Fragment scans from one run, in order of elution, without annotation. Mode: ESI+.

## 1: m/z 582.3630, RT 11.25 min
strong (>30%): 582.3631
medium (5-30%): 558.0075
weak (<5%): 133.0861 164.0937 279.2247 293.1660 449.2802 475.9908 580.4091

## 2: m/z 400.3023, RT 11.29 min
strong (>30%): 89.0586 121.0637 165.0905 233.1887 271.1506
medium (5-30%): 93.0686 133.0839 135.0792 147.0784 177.1153 183.0977 209.1170 272.1531 277.2112

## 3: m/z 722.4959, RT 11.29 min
strong (>30%): 347.9590 685.4310
medium (5-30%): 60.0591 290.0011 294.9566 296.9510 344.9976 345.9625 349.9563 350.9118 352.9107 625.3958 669.4144 686.4352

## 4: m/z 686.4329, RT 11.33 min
strong (>30%): 686.4335
weak (<5%): 497.2644 498.2726 552.3238 553.3325 554.3303 609.3879 610.3924 625.3870 626.3963 666.4594

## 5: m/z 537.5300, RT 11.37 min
strong (>30%): 282.2767
medium (5-30%): 281.2926 283.2807 299.3032 300.3062
weak (<5%): 133.0859 233.1898 537.5317

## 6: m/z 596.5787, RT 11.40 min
strong (>30%): 537.3347
medium (5-30%): 310.3076 327.3319 381.2930 538.3431 593.2936

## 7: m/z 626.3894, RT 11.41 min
strong (>30%): 623.0292 626.3919
medium (5-30%): 223.0614 225.0403 285.0082 286.0099 299.0590 355.0668 356.0680 359.0242 371.1001 541.0044 559.5135 624.0256

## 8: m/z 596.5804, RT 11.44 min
strong (>30%): 310.3069 537.3389
medium (5-30%): 60.0564 261.0317 281.2938 316.1917 327.3362 437.1837 538.3237 539.3397 593.6056

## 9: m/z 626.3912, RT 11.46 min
strong (>30%): 355.0672 623.0270 626.3914
medium (5-30%): 223.0628 225.0417 281.0528 285.0114 299.0591 341.0182 356.0681 371.1017 541.0042 624.0289
weak (<5%): 266.9969

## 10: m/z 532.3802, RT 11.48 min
strong (>30%): 89.0592 121.0635 133.0851 165.0897 177.1108 233.1883 277.2144 403.2294 515.3507
medium (5-30%): 147.0792 209.1165 234.1920 278.2176 282.2773

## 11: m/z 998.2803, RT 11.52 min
strong (>30%): 355.0675 356.0677 371.0987 429.0845
medium (5-30%): 223.0624 299.0595 341.0165 357.0655 359.0262 372.0993 373.0958 430.0862 431.0833 445.1168

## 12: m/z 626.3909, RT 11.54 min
strong (>30%): 355.0669 623.0278 626.3908
medium (5-30%): 223.0625 225.0403 299.0583 356.0663 359.0254 624.0314
weak (<5%): 224.0612 266.9970 285.0055 357.0626 541.0035

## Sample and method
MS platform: maXis
This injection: method: C18 RP-UHPLC, Bruker maXis Impact; run type: blank
Data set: SEED - HNRC MIBI HIV fecal samples 04042019
MassIVE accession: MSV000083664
